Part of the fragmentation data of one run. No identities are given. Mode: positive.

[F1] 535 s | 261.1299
Peak	mz	rel. int.
1	217.1671	100
2	212.8879	87
3	245.1077	67
4	184.1038	61

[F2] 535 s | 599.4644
Peak	mz	rel. int.
1	599.4561	100
2	319.2248	66
3	378.1866	53
4	488.2939	43
5	597.3801	42
6	177.0885	39
7	490.3133	36
8	264.1295	28
9	193.1215	26
10	198.9908	22
11	320.2418	22
12	219.1739	19
13	228.9924	19
14	137.1082	18
15	192.1374	18
16	597.2992	17
17	175.1203	15
18	152.1348	15
19	297.1526	15
20	179.0007	14
21	283.1663	14
22	197.0029	14
23	245.1588	14
24	151.0253	14
25	251.0643	14
26	251.1422	14
27	475.2928	13
28	245.2187	13
29	173.1301	13
30	236.1406	13
31	546.3732	13
32	221.0524	13
33	177.1671	12
34	230.0742	12
35	314.1688	12
36	273.1111	12

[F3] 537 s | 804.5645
Peak	mz	rel. int.
1	389.2493	100
2	175.1360	60
3	563.3771	46
4	99.0834	36
5	737.5018	36
6	186.1257	35
7	621.4783	31
8	233.1756	28
9	600.4979	24
10	575.4972	24
11	591.5440	24
12	622.4118	24
13	95.0875	22
14	159.1365	21
15	679.4617	21
16	745.4683	20
17	447.2986	19
18	117.0789	18
19	592.5050	17
20	146.9817	17
21	802.4995	17
22	429.2722	17
23	619.4127	17
24	313.2024	16
25	576.5105	16
26	256.9535	16
27	717.4521	16
28	586.4658	15
29	801.5527	15
30	467.2887	15
31	617.4051	15
32	680.4625	15
33	802.5530	14
34	527.2891	14
35	493.3872	14
36	622.4894	14

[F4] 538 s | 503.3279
Peak	mz	rel. int.
1	251.0448	100
2	377.1899	19
3	500.3321	14
4	105.0756	12
5	253.0492	10
6	183.1118	10
7	219.9696	9
8	411.2601	9
9	423.2721	9
10	186.0889	7
11	503.3254	7
12	362.3362	7
13	398.8438	6
14	368.3891	5
15	209.1160	5
16	441.9510	5
17	377.1316	5
18	501.3250	5
19	161.0963	4
20	400.3655	4
21	338.1647	4

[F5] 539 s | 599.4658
Peak	mz	rel. int.
1	599.4588	100
2	177.0871	48
3	193.1176	29
4	229.0006	25
5	312.9428	19
6	319.2173	18
7	194.1225	18
8	203.0691	18
9	368.2049	18
10	517.3987	17
11	213.0032	17
12	178.9991	17
13	179.9988	17
14	119.0850	17
15	199.1575	17
16	125.0737	16
17	247.0121	16
18	283.0916	15
19	196.9718	15
20	362.9709	15
21	115.9662	14
22	210.9897	14
23	232.9991	14
24	265.1150	14
25	198.0151	14
26	301.1965	14
27	197.0082	14
28	168.0916	14
29	357.0734	14
30	191.1021	13
31	201.1590	12
32	324.2268	12
33	473.2060	12
34	480.1550	12
35	557.5145	12
36	215.9850	11

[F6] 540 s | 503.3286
Peak	mz	rel. int.
1	251.0464	100
2	377.1781	17
3	252.0443	11
4	292.0676	9
5	389.7981	9
6	233.1352	8
7	496.1967	8
8	351.0423	7
9	268.8173	7
10	308.2399	7
11	168.0278	7
12	500.4363	7
13	483.4877	6
14	251.2038	6
15	176.0314	6
16	335.3157	6
17	250.8943	5
18	239.1586	5
19	314.0756	5
20	501.4116	5
21	378.1952	4
22	339.2293	4
23	459.3174	4
24	202.1636	4
25	253.8702	4
26	402.1879	3
27	375.3079	3
28	252.2224	3

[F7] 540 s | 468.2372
Peak	mz	rel. int.
1	356.1119	100
2	357.1170	29
3	245.1943	29
4	191.1448	27
5	189.1259	25
6	167.9956	20
7	468.2348	20
8	300.0520	19
9	147.0819	18
10	192.1460	17
11	246.1912	12
12	109.1052	11
13	294.2826	11
14	231.1824	10
15	141.0777	9
16	137.0974	8
17	171.1346	8
18	243.1722	8
19	175.1068	7
20	163.1000	7
21	332.2294	7
22	215.1404	6
23	316.0760	6
24	230.0770	5
25	358.1278	5
26	354.2959	5
27	161.1320	5
28	217.1897	5
29	466.5057	5
30	245.2354	5
31	380.3400	5
32	190.1267	5
33	310.2321	5
34	359.1116	5
35	260.0209	4
36	421.2176	4

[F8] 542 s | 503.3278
Peak	mz	rel. int.
1	251.0481	100
2	260.1295	40
3	390.2629	38
4	372.2514	34
5	377.1825	32
6	391.2651	27
7	373.2653	23
8	252.0502	22
9	199.1067	18
10	161.1255	16
11	155.0221	16
12	95.0839	15
13	393.2803	12
14	149.0239	11
15	495.8347	10
16	278.1441	10
17	376.1772	10
18	143.0887	9
19	357.2393	9
20	392.2486	8
21	123.0242	8
22	261.1276	8
23	170.9922	7
24	501.4149	7
25	392.2750	7
26	501.2765	7
27	394.9803	7
28	488.2904	7
29	500.2965	6
30	352.1378	6
31	381.3259	6
32	270.1932	6
33	159.0650	5
34	380.8333	4
35	261.8728	4
36	441.0096	4

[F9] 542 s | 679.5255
Peak	mz	rel. int.
1	391.2621	100
2	279.1326	72
3	483.3462	53
4	521.4038	38
5	679.5354	34
6	409.2622	29
7	676.4819	27
8	335.1938	26
9	595.4796	24
10	677.4141	23
11	184.0766	17
12	308.2361	15
13	320.0787	15
14	307.1956	15
15	484.3517	14
16	613.8908	13
17	105.0727	13
18	410.2695	13
19	175.1501	13
20	185.0758	13
21	453.2689	13
22	676.4468	13
23	205.1488	12
24	279.1055	12
25	233.1305	12
26	378.1910	12
27	364.2591	12
28	394.2582	12
29	209.1582	11
30	292.1507	11
31	345.2496	11
32	596.4656	11
33	280.1313	11
34	515.0592	11
35	218.1106	11
36	237.2426	11

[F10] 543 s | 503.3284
Peak	mz	rel. int.
1	251.0468	100
2	390.2633	20
3	260.1317	19
4	252.0483	13
5	278.1317	12
6	372.2549	12
7	109.0989	10
8	261.1332	9
9	151.1489	8
10	488.2850	8
11	357.2390	7
12	500.5214	7
13	96.0844	7
14	277.1946	6
15	377.1790	6
16	157.1059	6
17	182.1022	6
18	269.0545	6
19	233.0331	5
20	254.1477	5
21	355.2129	5
22	217.1182	5
23	383.2742	5
24	393.2768	5
25	391.2457	4
26	404.2139	4
27	378.1857	4
28	391.2734	4
29	392.3170	3

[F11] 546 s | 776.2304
Peak	mz	rel. int.
1	355.0697	100
2	356.0707	37
3	299.0621	36
4	223.0655	28
5	285.0113	26
6	359.0298	26
7	184.0734	25
8	341.0201	22
9	357.0686	21
10	266.9963	17
11	429.0889	16
12	281.0486	15
13	342.0166	14
14	371.1052	11
15	575.4893	11
16	372.1021	11
17	343.0130	11
18	225.0430	9
19	361.0236	8
20	297.0826	8
21	225.0605	8
22	167.0577	8
23	286.0130	7
24	224.0656	7
25	300.0604	7
26	415.0409	7
27	207.0297	6
28	431.0880	6
29	305.1514	6
30	430.0824	5
31	282.0495	5
32	283.0507	5
33	360.0292	5
34	298.0871	5
35	149.0406	4
36	445.1421	4

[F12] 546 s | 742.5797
Peak	mz	rel. int.
1	276.2698	100
2	299.0632	39
3	281.0525	34
4	359.0272	28
5	544.5101	25
6	262.2527	23
7	341.0149	22
8	225.0430	21
9	277.2706	20
10	286.2721	20
11	294.2754	18
12	415.0366	16
13	282.0542	16
14	290.2847	15
15	167.0571	15
16	221.0862	13
17	147.0705	13
18	149.0472	11
19	184.0736	11
20	239.0961	11
21	259.2421	11
22	300.0657	10
23	267.0038	10
24	382.3261	9
25	240.0921	9
26	429.0876	8
27	301.0605	8
28	355.0651	8
29	601.5103	8
30	417.0349	8
31	278.2822	7
32	226.0426	7
33	357.0712	7
34	343.0162	7
35	563.5215	7
36	603.5256	7

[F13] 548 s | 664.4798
Peak	mz	rel. int.
1	664.4811	100
2	552.3509	41
3	553.3602	20
4	380.2043	16
5	303.2330	10
6	278.1373	9
7	257.2262	9
8	440.2305	9
9	334.2077	9
10	492.3490	8
11	508.3566	7
12	436.2671	7
13	492.3208	7
14	232.1264	6
15	510.3478	6
16	324.1347	6
17	662.4834	5
18	441.2339	5
19	304.2357	5
20	495.2805	5
21	179.1058	5
22	390.2641	5
23	201.1646	5
24	554.3779	5
25	290.2051	5
26	214.1175	5
27	336.2126	5
28	181.0372	4
29	391.3093	4
30	316.1888	4
31	288.1190	4
32	216.1452	4
33	318.2088	4
34	446.3215	4
35	548.3815	4
36	234.1128	4

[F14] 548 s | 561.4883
Peak	mz	rel. int.
1	251.0462	100
2	377.1863	80
3	310.3141	49
4	503.3292	45
5	252.0490	36
6	299.3044	29
7	167.9951	21
8	166.0011	19
9	405.3470	18
10	168.0476	17
11	313.1999	17
12	173.0911	17
13	187.0726	17
14	559.3746	16
15	105.0714	16
16	282.2782	15
17	247.2122	15
18	507.2623	15
19	418.2028	15
20	391.2774	15
21	168.9956	14
22	119.0829	14
23	377.2868	14
24	391.1972	14
25	179.1719	13
26	271.1649	13
27	384.2572	13
28	245.2315	13
29	379.1957	13
30	559.6372	13
31	153.1376	13
32	482.2407	13
33	447.3692	13
34	463.0307	13
35	175.1323	13
36	175.0138	12

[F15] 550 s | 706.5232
Peak	mz	rel. int.
1	706.5305	100
2	594.4054	57
3	370.1451	39
4	306.1337	33
5	482.2836	32
6	595.3939	32
7	177.0876	31
8	579.3538	30
9	563.5000	29
10	324.1469	29
11	438.2834	22
12	548.3905	21
13	436.2795	17
14	334.1316	13
15	260.1272	12
16	128.0371	12
17	280.1475	12
18	193.1223	12
19	184.0794	11
20	550.4269	11
21	328.0858	11
22	251.0513	10
23	139.1531	10
24	483.2779	9
25	335.1398	9
26	418.2693	9
27	352.1353	9
28	564.4937	9
29	703.5195	9
30	454.2254	9
31	240.1525	8
32	504.4114	8
33	580.3634	8
34	227.1391	8
35	353.1426	8
36	303.1350	8

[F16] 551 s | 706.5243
Peak	mz	rel. int.
1	706.5245	100
2	594.4019	60
3	482.2705	41
4	563.4948	34
5	370.1531	22
6	184.0730	20
7	595.4083	17
8	334.1281	17
9	392.2802	12
10	95.0848	12
11	704.4720	12
12	177.0898	12
13	579.3673	12
14	308.3099	12
15	590.4061	11
16	282.2733	11
17	278.1367	11
18	306.1423	10
19	334.1713	10
20	483.2825	10
21	438.2926	10
22	446.2548	10
23	185.0739	10
24	111.0790	10
25	243.9740	9
26	511.4164	9
27	416.1815	9
28	136.1091	9
29	703.5188	9
30	418.2642	9
31	281.1534	9
32	204.0965	9
33	376.1999	9
34	153.0920	8
35	438.2405	8
36	549.4037	8

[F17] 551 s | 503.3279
Peak	mz	rel. int.
1	251.0476	100
2	252.0490	13
3	184.0058	12
4	500.4342	11
5	279.1692	10
6	110.0360	10
7	501.4550	9
8	501.3376	9
9	503.3210	9
10	147.1137	8
11	307.0362	8
12	161.1326	7
13	232.1257	7
14	188.1436	7
15	399.2556	6
16	269.1997	6
17	190.1003	6
18	233.1738	6
19	483.6819	6
20	460.4185	6
21	420.3535	5
22	267.1799	5
23	298.2135	5
24	378.1796	5
25	213.7867	4

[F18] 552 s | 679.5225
Peak	mz	rel. int.
1	391.2579	100
2	335.1956	39
3	353.2104	38
4	465.3383	36
5	483.3448	28
6	595.4693	20
7	354.2105	20
8	279.1311	19
9	177.0918	19
10	567.4024	18
11	233.1274	17
12	466.3344	17
13	409.2185	16
14	521.3918	16
15	392.2562	15
16	307.2048	15
17	184.0748	14
18	437.3394	13
19	522.3898	13
20	265.1794	11
21	677.4162	11
22	222.1163	11
23	235.1403	11
24	381.2737	10
25	124.0963	9
26	338.2368	9
27	223.1528	9
28	280.1428	9
29	234.1144	8
30	408.2070	8
31	523.4019	8
32	194.0913	7
33	248.1454	7
34	525.3032	7
35	310.2083	7
36	232.1319	7

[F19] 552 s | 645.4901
Peak	mz	rel. int.
1	177.0887	100
2	337.2346	32
3	193.1201	22
4	265.1764	20
5	309.2023	12
6	469.3545	10
7	178.0910	9
8	286.1429	8
9	338.2389	5
10	209.1487	5
11	470.3562	4
12	378.2349	4
13	397.3002	4
14	194.1294	4
15	310.2029	4
16	497.3780	4
17	332.2186	3
18	266.1826	3
19	490.3602	3
20	173.7848	3
21	304.1579	3
22	361.2269	3
23	406.2173	3
24	304.1827	3
25	121.0158	3
26	177.1432	3
27	173.0967	3
28	117.0929	3
29	219.0017	3
30	221.0848	3
31	309.2643	3
32	425.3316	3
33	109.1037	3
34	137.1063	2
35	235.1733	2
36	124.0869	2

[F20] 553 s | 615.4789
Peak	mz	rel. int.
1	177.0891	100
2	193.1200	50
3	337.2335	26
4	309.2032	25
5	469.3510	16
6	169.0489	12
7	195.0660	10
8	338.2376	9
9	470.3550	8
10	223.0620	8
11	178.0894	7
12	241.0696	6
13	237.1544	4
14	221.0421	4
15	265.1744	4
16	194.1225	3
17	179.1030	3
18	197.0831	3
19	151.0775	3
20	196.0681	2
21	613.3573	2
22	193.0840	2
23	179.0650	2
24	310.2040	2
25	249.1463	2
26	96.0598	2

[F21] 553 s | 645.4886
Peak	mz	rel. int.
1	177.0895	100
2	193.1187	62
3	337.2346	57
4	286.1445	54
5	378.2244	49
6	265.1770	40
7	309.2033	31
8	217.1235	17
9	226.1211	15
10	190.1214	14
11	310.2033	13
12	470.3537	13
13	287.1462	12
14	406.2218	12
15	350.1556	12
16	338.2369	10
17	469.3528	10
18	178.0960	9
19	246.1239	9
20	227.1108	8
21	360.2161	7
22	643.5035	7
23	304.1483	7
24	194.1264	7
25	349.1779	7
26	325.2379	7
27	188.1046	7
28	332.2211	7
29	177.1401	6
30	318.2047	6
31	179.0025	6
32	185.0929	6
33	167.0506	6
34	249.1427	5
35	281.2896	5
36	490.3648	5

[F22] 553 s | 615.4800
Peak	mz	rel. int.
1	177.0891	100
2	193.1212	51
3	337.2348	40
4	223.0608	26
5	195.0659	26
6	241.0705	25
7	197.0805	15
8	309.1972	14
9	169.0479	14
10	469.3411	13
11	353.2672	8
12	179.0715	8
13	178.0893	7
14	497.3867	7
15	141.0535	7
16	310.2078	6
17	155.0694	6
18	198.0855	6
19	297.1327	6
20	169.0884	6
21	151.0759	5
22	222.0508	5
23	240.2061	5
24	325.2431	4
25	612.4136	4
26	213.0683	4
27	167.0753	4
28	221.0504	4
29	242.0894	4
30	209.1495	3
31	135.0809	3
32	338.2343	3
33	265.1791	3
34	299.1514	3
35	286.1229	3
36	126.0328	3

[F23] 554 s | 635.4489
Peak	mz	rel. int.
1	635.4493	100
2	633.4288	28
3	523.3208	18
4	521.3043	14
5	411.2000	5
6	524.3275	5
7	579.3976	3
8	391.1576	2
9	577.3618	2
10	305.1646	2
11	525.3273	2
12	601.4118	2
13	196.1017	2
14	181.0965	2
15	121.0997	2
16	579.4290	2
17	468.3634	2
18	196.0591	2
19	157.0972	2
20	537.4926	2
21	180.9985	2
22	354.3658	2
23	171.0818	2
24	260.1316	2
25	275.0918	2
26	298.1348	2
27	409.1806	2
28	147.1183	2
29	523.2343	1
30	375.2285	1
31	152.0786	1
32	521.2383	1
33	547.3318	1
34	195.1007	1
35	367.1950	1
36	633.5439	1

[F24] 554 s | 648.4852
Peak	mz	rel. int.
1	286.1414	100
2	190.1217	94
3	177.0883	88
4	304.1555	58
5	378.2220	53
6	648.4780	51
7	406.2213	45
8	265.1769	31
9	193.1157	29
10	191.1224	28
11	337.2312	28
12	309.2041	27
13	379.2261	27
14	276.1598	26
15	245.1143	24
16	490.3482	20
17	332.2224	19
18	360.2159	18
19	305.1539	18
20	287.1468	17
21	217.1173	15
22	188.1115	14
23	258.1520	14
24	240.1497	14
25	646.2408	13
26	469.3461	13
27	434.3012	12
28	408.2492	11
29	318.2151	11
30	322.1591	11
31	350.1785	11
32	227.1021	11
33	177.1336	11
34	223.0500	11
35	332.1502	10
36	246.1169	10

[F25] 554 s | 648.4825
Peak	mz	rel. int.
1	378.2276	100
2	286.1433	88
3	304.1547	39
4	406.2207	34
5	322.1640	31
6	245.1184	27
7	177.0881	26
8	360.2154	25
9	648.4850	20
10	332.2188	15
11	379.2291	15
12	350.1577	14
13	332.1546	13
14	258.1502	12
15	462.2911	12
16	190.1215	11
17	287.1456	11
18	188.1080	10
19	276.1532	10
20	464.3066	9
21	305.1597	8
22	193.1193	8
23	490.3490	8
24	407.2302	8
25	246.1163	7
26	217.1194	7
27	191.1216	7
28	178.0858	7
29	337.2340	6
30	263.1318	6
31	190.1572	6
32	362.2137	5
33	434.2875	5
34	265.1744	5
35	319.1856	5
36	227.1037	5

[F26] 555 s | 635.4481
Peak	mz	rel. int.
1	635.4455	100
2	633.4309	51
3	523.3241	14
4	521.3139	11
5	221.1657	5
6	633.5574	5
7	580.3871	4
8	449.2494	4
9	213.1345	4
10	522.3278	4
11	409.1990	4
12	248.1702	4
13	293.2016	4
14	393.1783	4
15	139.1102	3
16	308.1307	3
17	111.0739	3
18	524.3437	3
19	391.1902	3
20	525.3480	3
21	360.2773	3
22	447.2340	3
23	193.0673	3
24	242.1927	3
25	336.1107	3
26	403.2375	3
27	574.4534	3
28	241.0681	2
29	537.4128	2
30	600.4358	2
31	632.5811	2
32	304.2437	2
33	633.1569	2
34	633.3665	2
35	337.1223	2
36	240.1505	2

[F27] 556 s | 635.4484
Peak	mz	rel. int.
1	633.4334	100
2	635.4482	64
3	521.3073	50
4	523.3184	18
5	522.3051	9
6	353.1105	7
7	633.3140	7
8	633.3710	6
9	304.2358	6
10	409.1877	6
11	577.3987	5
12	192.1451	4
13	633.6816	4
14	110.0988	4
15	524.3281	4
16	411.1734	4
17	133.1010	4
18	233.1900	4
19	552.3436	4
20	179.1046	4
21	303.2348	4
22	142.1153	4
23	167.1450	4
24	283.2614	4
25	405.2131	4
26	469.2220	4
27	364.3564	4
28	266.1871	3
29	450.2863	3
30	147.1140	3
31	348.3171	3
32	619.3656	3
33	334.1538	3
34	578.3144	3
35	632.5662	3
36	274.1632	3

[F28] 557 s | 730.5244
Peak	mz	rel. int.
1	730.5217	100
2	728.5050	38
3	589.5263	23
4	590.5262	18
5	239.0907	15
6	228.0848	12
7	619.3997	10
8	193.0823	9
9	618.4034	8
10	184.0750	8
11	562.3521	8
12	327.2870	7
13	109.1032	7
14	185.0824	7
15	313.2197	7
16	516.3614	6
17	191.0661	6
18	221.0817	6
19	668.5557	5
20	537.8551	5
21	184.1138	5
22	442.2787	5
23	424.3337	5
24	709.2351	5
25	672.4625	5
26	111.0804	5
27	237.0795	5
28	95.0888	5
29	195.1730	4
30	673.4727	4
31	340.2077	4
32	621.3821	4
33	666.5443	4
34	358.2218	4
35	390.3847	4
36	586.4937	4

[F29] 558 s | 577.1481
Peak	mz	rel. int.
1	410.1580	100
2	187.1115	86
3	411.1632	32
4	243.1765	27
5	577.1454	18
6	575.4144	17
7	215.1812	14
8	187.1510	14
9	354.1087	14
10	229.1601	13
11	356.0954	13
12	121.1025	12
13	412.1712	12
14	261.1344	10
15	149.1366	9
16	412.1510	9
17	295.2166	9
18	179.1770	9
19	410.1145	9
20	297.2826	9
21	384.1717	8
22	165.9751	8
23	349.0128	8
24	362.3463	8
25	382.1599	7
26	228.1520	7
27	252.1192	7
28	345.2944	7
29	276.2639	7
30	574.3877	6
31	462.2811	6
32	196.0386	6
33	244.1773	6
34	170.1087	6
35	243.2449	6
36	451.4154	6

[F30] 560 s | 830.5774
Peak	mz	rel. int.
1	830.5752	100
2	236.0287	48
3	334.1651	32
4	770.5566	24
5	575.4970	19
6	288.1603	17
7	828.5618	15
8	621.4692	11
9	548.2095	9
10	352.1714	8
11	769.5475	8
12	599.5081	7
13	160.0562	7
14	658.4680	7
15	253.2543	7
16	827.5797	7
17	768.5372	7
18	772.5507	6
19	505.3567	6
20	294.1833	6
21	771.5753	6
22	229.1247	6
23	719.4439	6
24	291.2153	6
25	353.1660	6
26	219.0670	6
27	771.5290	6
28	658.4214	6
29	828.4610	6
30	345.2154	5
31	163.1526	5
32	376.2081	5
33	828.1461	5
34	151.0861	5
35	826.5884	5
36	283.1030	5

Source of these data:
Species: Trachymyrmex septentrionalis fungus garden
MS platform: maXis
Sample: method: C18 UHPLC, maXis Q-TOF ESI; extract: DCM:MeOH 2:1; material: fungus garden
Study: 20180213 NSF FGA metadata MassIVE
